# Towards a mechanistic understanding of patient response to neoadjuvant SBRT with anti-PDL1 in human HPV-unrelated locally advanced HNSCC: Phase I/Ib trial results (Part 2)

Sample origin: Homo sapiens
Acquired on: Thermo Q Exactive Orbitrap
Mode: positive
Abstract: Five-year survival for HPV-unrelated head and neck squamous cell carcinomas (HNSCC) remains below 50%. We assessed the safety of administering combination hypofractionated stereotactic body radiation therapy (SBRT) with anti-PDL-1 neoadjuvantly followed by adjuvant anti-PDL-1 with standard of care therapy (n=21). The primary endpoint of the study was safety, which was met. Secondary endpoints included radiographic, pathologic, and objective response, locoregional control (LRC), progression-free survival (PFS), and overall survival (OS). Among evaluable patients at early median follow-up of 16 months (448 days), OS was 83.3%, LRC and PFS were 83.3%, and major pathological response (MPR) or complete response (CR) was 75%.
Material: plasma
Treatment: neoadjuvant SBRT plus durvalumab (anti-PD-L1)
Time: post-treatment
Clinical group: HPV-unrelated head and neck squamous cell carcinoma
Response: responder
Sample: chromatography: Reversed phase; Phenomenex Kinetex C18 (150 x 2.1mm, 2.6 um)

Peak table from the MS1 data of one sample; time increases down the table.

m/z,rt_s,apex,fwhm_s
186.009,115,6.8e4,5
161.096,115,6.2e4,3
166.989,115,3.5e4,3
111.044,115,3.6e5,2
90.507,115,3.1e5,3
183.078,115,3.0e5,2
367.194,115,2.9e5,2
415.104,115,2.9e5,2
410.102,115,2.6e5,2
422.099,115,2.2e5,1
69.070,115,2.1e5,1
307.201,115,2.1e5,1
454.080,115,2.0e5,2
105.042,115,1.8e5,10
121.966,115,1.2e5,8
85.067,115,1.1e5,7
405.149,115,1.0e5,1
785.652,115,1.0e5,9
125.529,115,9.0e4,3
83.043,115,5.5e4,4
209.018,115,4.5e4,3
145.033,115,4.2e4,5
778.282,115,4.8e5,1
291.180,115,4.5e5,2
777.283,115,4.4e5,1
399.141,115,3.4e5,2
856.517,115,3.0e5,1
142.123,115,2.3e5,2
325.164,115,1.7e5,2
765.328,115,1.7e5,1
458.131,115,1.3e5,2
225.159,115,1.3e5,1
811.667,115,1.1e5,6
424.098,115,9.9e4,1
131.962,115,8.7e4,6
267.135,115,8.1e4,2
200.164,115,7.1e4,2
772.585,115,6.9e4,6
141.989,115,3.8e4,5
368.279,116,3.0e5,2
356.279,116,1.6e5,2
129.127,116,1.6e5,1
422.238,116,6.7e4,2
98.079,116,6.2e4,6
878.499,116,3.2e5,2
226.180,116,2.4e5,2
466.315,116,1.3e5,2
403.149,116,7.2e4,2
344.279,116,3.8e5,2
244.190,116,2.6e5,2
381.166,116,2.4e5,2
512.334,116,1.9e5,2
155.107,116,1.3e5,2
589.233,116,1.3e5,2
398.193,116,1.2e5,2
296.146,116,1.1e5,2
251.127,116,1.1e5,2
223.132,116,1.0e5,4
255.206,116,9.8e4,2
599.262,116,9.4e4,2
347.206,116,9.0e4,2
400.763,116,7.2e4,6
408.247,116,5.8e4,5
200.237,116,3.8e4,2
83.123,116,3.4e4,3
541.225,117,4.7e5,1
297.146,117,4.7e5,2
317.659,117,4.4e5,2
158.998,117,4.0e5,6
184.073,117,2.6e5,5
160.996,117,1.9e5,6
524.798,117,1.7e5,3
318.657,117,1.7e5,2
524.299,117,1.6e5,2
112.521,117,1.1e5,3
211.133,117,1.0e5,1
812.608,117,9.6e4,7
214.253,117,8.2e4,2
598.265,117,7.4e4,3
588.235,117,6.7e4,2
132.055,117,6.6e4,7
450.321,117,6.3e4,2
558.261,117,6.0e4,2
182.022,117,5.8e4,3
118.028,117,5.2e4,3
655.914,117,5.0e4,3
148.981,117,5.0e4,4
686.567,117,4.7e4,3
113.071,117,4.6e4,4
550.387,117,4.0e4,3
294.227,117,3.9e4,3
130.086,117,3.0e4,2
71.072,117,2.9e4,3
104.952,117,2.8e4,1
239.117,117,5.8e5,2
186.131,117,1.5e5,7
129.958,117,8.6e4,7
370.295,117,4.5e5,2
914.560,117,4.1e5,2
269.258,117,3.4e5,2
